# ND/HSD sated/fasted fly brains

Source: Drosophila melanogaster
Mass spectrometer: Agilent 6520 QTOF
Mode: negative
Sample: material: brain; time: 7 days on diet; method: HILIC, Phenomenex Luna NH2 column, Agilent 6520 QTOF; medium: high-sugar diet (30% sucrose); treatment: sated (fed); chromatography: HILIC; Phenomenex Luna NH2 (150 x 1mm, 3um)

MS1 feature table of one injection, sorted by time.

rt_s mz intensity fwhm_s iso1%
1642 186.973 1.7e3 62 -
1642 314.898 1.4e3 40 -
1642 617.417 9.7e2 7 -
1642 693.449 9.0e2 12 -
1643 281.248 1.8e3 18 21
1643 114.924 1.1e3 6 -
1643 193.058 9.3e2 20 -
1644 138.936 1.5e3 36 -
1644 929.390 1.1e3 8 60
1644 337.065 8.3e2 9 -
1644 356.995 7.6e2 76 -
1645 150.935 1.4e3 12 -
1645 773.431 1.3e3 5 -
1645 380.973 8.3e2 13 -
1645 780.479 7.6e2 21 -
1646 413.873 1.8e3 27 -
1646 933.074 1.5e3 10 126
1646 669.446 1.0e3 12 -
1646 825.401 8.0e2 11 77
1646 209.068 7.3e2 80 -
1647 536.807 2.7e3 287 -
1647 827.421 1.7e3 11 58
1647 775.456 1.6e3 12 44
1647 212.916 1.2e3 27 -
1647 171.136 1.1e3 16 -
1647 801.414 9.6e2 7 -
1647 782.494 8.2e2 14 -
1647 1009.391 7.6e2 12 64
1648 671.466 2.0e3 9 41
1648 931.408 1.5e3 9 63
1648 630.797 1.1e3 19 -
1648 293.176 1.0e3 22 -
1648 249.159 7.7e2 10 -
1648 340.893 7.7e2 32 -
1648 749.439 7.5e2 11 -
1648 312.984 7.1e2 14 -
1649 265.148 1.8e3 18 -
1649 196.904 1.7e3 7 -
1649 829.437 1.4e3 11 60
1649 227.200 1.3e3 11 -
1649 254.905 1.3e3 59 -
1649 152.932 8.9e2 25 -
1649 430.970 7.1e2 14 -
1650 855.447 2.2e3 13 57
1650 644.500 1.1e3 10 -
1650 313.904 9.7e2 65 -
1650 613.784 8.1e2 71 -
1651 137.936 1.7e3 45 -
1651 829.427 1.6e3 11 -
1651 673.479 1.5e3 11 42
1651 176.932 1.4e3 20 -
1651 174.059 9.7e2 39 -
1651 857.486 7.4e2 4 -
1652 699.495 2.4e3 11 58
1652 475.299 1.7e3 9 37
1652 196.907 1.5e3 68 -
1652 214.012 8.6e2 7 -
1652 784.505 8.0e2 14 -
1652 777.473 8.0e2 12 71
1653 631.256 1.3e3 12 -
1653 285.098 1.0e3 30 -
1653 332.905 7.4e2 22 -
1654 291.084 1.4e3 73 -
1654 213.514 1.4e3 15 -
1654 613.790 7.1e2 25 -
1655 283.264 1.7e3 46 -
1655 596.807 1.1e3 30 -
1655 700.791 8.5e2 5 -
1655 176.978 7.2e2 16 -
1656 287.912 1.5e3 93 -
1656 633.272 8.2e2 6 -
1657 192.070 7.2e2 26 -
1658 455.835 2.0e3 186 -
1658 275.883 8.8e2 17 -
1658 479.326 7.3e2 11 -
1658 614.785 7.1e2 44 -
1659 742.539 8.5e2 13 49
1659 134.973 8.2e2 106 -
1659 635.283 7.2e2 13 -
1660 502.839 1.1e3 50 36
1660 478.836 1.0e3 206 -
1661 533.812 2.2e3 267 -
1661 150.938 1.3e3 33 -
1661 595.795 9.2e2 18 -
1661 728.559 9.1e2 24 -
1661 209.934 8.8e2 45 -
1661 319.887 8.6e2 13 -
1662 364.889 1.5e3 78 -
1662 490.801 1.5e3 59 -
1662 516.798 8.6e2 15 -
1662 293.177 7.5e2 12 -
1662 356.991 7.1e2 7 -
1663 413.824 1.6e3 22 -
1664 604.812 7.8e2 14 -
1666 458.830 2.0e3 311 -
1666 259.919 1.6e3 21 -
1667 639.783 1.0e3 35 -
1667 272.882 8.2e2 41 -
1668 212.916 1.2e3 30 -
1668 122.032 9.9e2 35 -
1668 681.790 8.2e2 23 -
1668 366.886 7.8e2 32 -
1670 285.101 1.0e3 12 -
1670 152.931 9.1e2 28 -
1672 537.807 9.6e2 89 -
1672 330.986 7.8e2 10 -
1673 259.921 1.6e3 108 -
1673 366.889 7.7e2 22 -
1673 120.037 7.4e2 22 -
1675 364.890 1.4e3 73 -
1675 435.085 1.3e3 30 -
1676 330.911 1.1e3 15 -
1676 379.908 9.5e2 70 -
1678 478.833 7.5e2 13 -
1679 413.824 1.7e3 13 -
1679 291.087 1.2e3 18 -
1679 613.784 7.4e2 11 -
1680 726.789 7.0e2 55 50
1681 710.472 1.7e3 110 60
1681 596.809 1.0e3 14 -
1682 330.916 1.1e3 6 -
1682 313.908 8.1e2 43 -
1683 276.926 8.1e2 14 -
1683 356.992 7.8e2 7 -
1684 272.878 1.0e3 8 -
1684 374.855 7.7e2 35 -
1685 413.864 1.7e3 7 -
1685 697.470 8.9e2 21 -
1685 209.935 7.4e2 16 -
1685 560.810 7.0e2 5 -
1686 177.041 8.1e2 26 -
1687 658.792 7.6e2 14 -
1688 710.973 1.5e3 95 -
1688 723.982 1.5e3 109 94
1688 516.800 9.0e2 31 -
1688 198.955 8.1e2 47 -
1688 467.229 8.0e2 17 -
1689 797.455 7.9e2 25 78
1689 227.200 7.3e2 8 -
1689 340.888 7.0e2 20 -
1690 657.791 1.0e3 82 -
1691 260.918 1.1e3 16 -
1691 176.930 9.7e2 12 -
1691 810.464 8.1e2 29 -
1691 560.803 7.1e2 4 -
1692 371.870 9.9e2 32 -
1692 356.992 9.3e2 8 -
1692 538.803 7.2e2 11 -
1693 168.961 7.4e2 6 -
1694 937.484 1.5e3 23 52
1694 330.912 1.2e3 14 -
1695 937.477 1.3e3 14 59
1695 317.890 7.0e2 27 -
1696 468.239 2.4e3 16 -
1696 413.822 1.4e3 8 -
1696 413.872 1.3e3 8 -
1696 596.814 8.3e2 8 -
1696 211.922 7.1e2 32 -
1697 115.076 8.9e2 66 -
1697 691.975 7.9e2 45 -
1698 724.985 7.7e2 30 -
1699 354.853 1.0e3 10 -
1699 637.786 8.6e2 21 -
1699 233.047 8.4e2 9 -
1700 416.874 1.4e3 34 -
1700 468.742 1.1e3 20 -
1700 682.789 9.2e2 114 -
1700 293.177 8.7e2 43 -
1701 166.025 9.7e2 15 -
1701 810.963 8.0e2 35 -
1702 193.055 8.8e2 40 -
1703 469.248 2.2e3 30 -
1703 186.974 1.1e3 31 -
1703 173.076 1.1e3 11 -
1703 330.915 1.0e3 8 -
1703 640.780 7.9e2 27 -
1703 431.834 7.4e2 33 -
1704 810.457 7.4e2 32 -
1705 435.084 1.3e3 50 -
1705 442.868 1.3e3 51 -
1705 314.901 1.1e3 9 -
1707 939.500 1.3e3 30 -
1707 194.904 9.9e2 11 -
1707 553.822 9.4e2 22 -
1707 595.774 8.0e2 9 -
1707 209.933 7.1e2 14 -
1707 432.827 7.1e2 10 -
1708 208.070 1.5e3 124 -
1708 554.817 8.9e2 40 -
1709 253.020 9.5e2 52 -
1710 177.041 9.9e2 42 -
1710 595.789 9.2e2 14 -
1711 596.805 9.5e2 26 -
1711 272.881 7.5e2 28 -
1712 354.856 1.1e3 29 -
1712 358.884 9.2e2 6 -
1713 196.905 1.1e3 64 -
1713 470.251 8.0e2 24 -
1713 697.474 7.1e2 7 -
1714 235.181 1.5e3 80 -
1714 478.838 9.1e2 27 -
1714 691.978 8.5e2 13 -
1715 270.881 2.1e3 120 -
1715 490.798 1.1e3 11 40
1715 173.077 9.9e2 91 -
1715 434.972 8.0e2 79 -
1715 456.240 7.0e2 25 -
1716 501.839 1.1e3 112 -
1717 371.866 9.5e2 17 -
1718 469.748 1.4e3 28 -
1718 233.044 8.4e2 24 -
1718 166.026 8.1e2 9 -
1719 150.936 1.3e3 73 -
1719 560.806 9.3e2 32 -
1720 442.869 9.0e2 47 -
1720 356.994 9.0e2 39 -
1720 199.170 7.2e2 34 -
1721 416.869 1.2e3 10 -
1721 212.916 8.1e2 14 -
1722 176.931 1.1e3 81 -
1724 330.913 1.1e3 18 -
1724 371.863 8.9e2 13 -
1725 254.907 9.6e2 60 -
1725 233.041 9.0e2 13 -
1726 186.975 1.2e3 33 -
1727 287.912 1.4e3 41 -
1728 490.800 9.4e2 64 -
1729 441.873 1.2e3 61 -
1729 639.781 9.9e2 59 -
1729 247.048 7.4e2 12 -
1731 358.879 1.1e3 114 -
1731 209.933 7.6e2 16 -
1732 314.902 1.0e3 25 -
1732 330.912 9.6e2 10 30
1734 415.871 1.3e3 19 -
1735 416.874 1.1e3 32 -
1735 291.083 7.4e2 10 -
1737 260.920 8.9e2 15 -
1737 560.807 8.4e2 15 -
1737 247.051 7.6e2 9 -
1738 596.797 7.3e2 9 -
1739 150.938 9.9e2 7 -
1739 330.986 8.2e2 10 -
1740 413.824 1.1e3 6 -
1740 293.175 8.2e2 30 -
1740 553.814 7.2e2 8 -
1741 143.108 1.4e3 92 -
1742 330.916 1.1e3 8 -
1742 596.813 9.2e2 46 -
1743 234.920 2.1e3 12 -
1743 371.869 7.8e2 51 -
1744 339.896 1.1e3 88 -
1745 255.235 2.0e3 9 -
1745 413.873 1.6e3 22 -
1745 354.854 8.6e2 7 -
1746 372.864 1.0e3 23 -
1747 138.938 8.3e2 11 -
1747 193.053 7.6e2 34 -
1747 657.795 7.5e2 17 -
1748 595.793 8.6e2 8 -
1748 227.202 7.2e2 21 -
1749 415.874 1.5e3 74 -
1751 399.863 1.2e3 97 -
1752 150.936 1.3e3 70 -
1753 1002.922 1.5e3 46 -
1753 958.974 9.5e2 4 -
1753 265.147 7.9e2 32 -
1753 434.970 7.9e2 46 -
1754 186.973 1.3e3 111 -
1754 254.909 8.3e2 16 -
1754 640.776 7.9e2 24 -
1755 285.047 1.2e3 48 -
1756 520.845 1.2e3 47 -
1756 115.077 9.0e2 39 -
1757 810.461 8.1e2 79 87
1757 155.060 7.4e2 32 -
1757 724.989 7.1e2 25 -
1759 380.905 1.4e3 20 -
1759 595.788 7.5e2 8 -
1759 655.789 7.4e2 21 -
1759 711.477 7.4e2 23 -
1760 233.045 9.8e2 21 -
1760 177.040 9.7e2 30 -
1760 293.177 9.0e2 36 -
1760 330.914 8.9e2 12 -
1760 478.836 7.6e2 47 -
1760 560.810 7.4e2 15 -
1761 594.775 1.4e3 80 -
1762 537.804 7.9e2 27 -
1763 314.904 1.0e3 12 -
1764 311.903 1.0e3 22 -
1765 287.910 1.2e3 41 -
1766 441.871 9.3e2 6 -
1767 194.939 2.0e3 54 -
1767 227.200 8.1e2 22 -
1768 416.873 1.1e3 7 -
1768 313.908 8.7e2 27 -
1768 997.005 8.3e2 10 -
1768 272.882 7.3e2 11 -
1769 657.792 7.5e2 20 -
1769 198.954 7.2e2 15 -
1770 354.855 9.5e2 40 -
1771 253.020 1.1e3 42 -
1771 247.051 7.7e2 4 -
1771 697.469 7.3e2 14 -
1772 723.480 2.0e3 212 55
1772 120.039 8.5e2 17 -
1772 595.783 7.2e2 11 -
1773 442.868 9.8e2 28 -
1774 285.098 1.5e3 35 -
1774 374.854 8.9e2 103 -
1774 212.911 8.3e2 19 -
1777 330.917 1.1e3 9 -
1777 314.903 1.1e3 18 -
1777 193.056 7.1e2 10 -
1778 380.904 1.3e3 107 -
1779 612.785 8.6e2 87 -
1779 129.092 7.4e2 28 -
1780 254.904 8.5e2 29 -
1781 272.878 7.9e2 13 -
1783 208.069 1.8e3 96 -
1783 723.982 1.6e3 104 -
1783 439.876 1.3e3 19 -
1783 260.919 8.5e2 102 -
1784 416.872 1.1e3 48 -
1784 711.474 7.5e2 39 -
1784 434.971 7.3e2 33 -
1786 413.875 1.1e3 8 -
1786 235.183 1.1e3 25 -
1786 196.903 9.4e2 4 -
1786 442.867 8.8e2 42 -
1787 235.181 1.2e3 63 -
1787 519.845 1.2e3 14 -
1787 477.839 1.1e3 72 -
1788 208.072 1.6e3 10 -
1788 285.096 1.3e3 11 -
1788 520.846 1.0e3 82 -
1788 560.812 9.0e2 9 -
1788 426.082 8.1e2 12 -
1788 199.170 8.1e2 26 -
1789 435.085 2.5e3 10 23
1789 417.075 1.1e3 10 -
1789 176.932 8.3e2 12 -
1790 285.047 1.2e3 20 -
1790 193.054 1.1e3 77 -
1790 294.892 9.2e2 6 -
1790 152.930 8.5e2 57 -
1790 371.868 7.8e2 31 -
1790 697.460 7.5e2 20 -
1791 196.906 8.5e2 20 -
1792 356.994 1.1e3 57 -
1794 247.053 8.2e2 10 -
1795 1030.013 1.2e3 69 -
1795 710.971 9.8e2 28 -
1795 233.046 9.3e2 13 -
1796 519.850 1.4e3 48 -
1796 439.875 1.2e3 37 -
1796 413.872 1.1e3 16 -
1796 339.894 9.6e2 53 -
1798 691.976 1.2e3 57 -
1798 214.916 9.7e2 8 -
1798 196.903 8.4e2 10 -
1798 253.020 8.1e2 10 -
1798 372.865 7.2e2 28 -
1800 285.049 1.0e3 14 -
1800 311.906 9.3e2 31 -
1800 265.148 7.7e2 17 -
1805 257.924 1.5e3 68 -
1805 177.039 9.8e2 31 -
1806 441.870 9.4e2 50 -
1806 227.199 8.5e2 6 -
1807 1042.044 8.0e2 11 -
1809 354.854 9.2e2 45 -
1809 174.058 7.3e2 69 -
1813 209.070 7.5e2 29 -
1814 199.170 7.8e2 25 -
1817 356.993 1.1e3 14 -
1818 577.818 1.3e3 87 -
1818 177.040 1.0e3 27 -
1818 209.934 7.7e2 41 -
1818 314.903 7.7e2 40 -
1820 285.099 1.6e3 48 -
1820 253.018 7.9e2 12 -
1821 176.045 2.2e3 126 -
1821 434.972 8.1e2 31 -
1822 710.479 1.2e3 10 -
1822 434.968 7.7e2 11 -
1822 196.908 7.1e2 8 -
1823 150.935 1.2e3 46 -
1823 233.043 1.1e3 33 -
1823 379.906 7.5e2 9 -
1825 311.904 8.7e2 20 -
1826 212.915 8.6e2 79 -
1826 330.916 7.9e2 16 -
1828 233.923 1.9e3 13 -
1828 710.974 1.1e3 67 -
1828 196.904 8.0e2 29 -
1828 173.077 7.9e2 83 -
1829 285.101 1.2e3 7 -
1829 1042.040 9.9e2 10 -
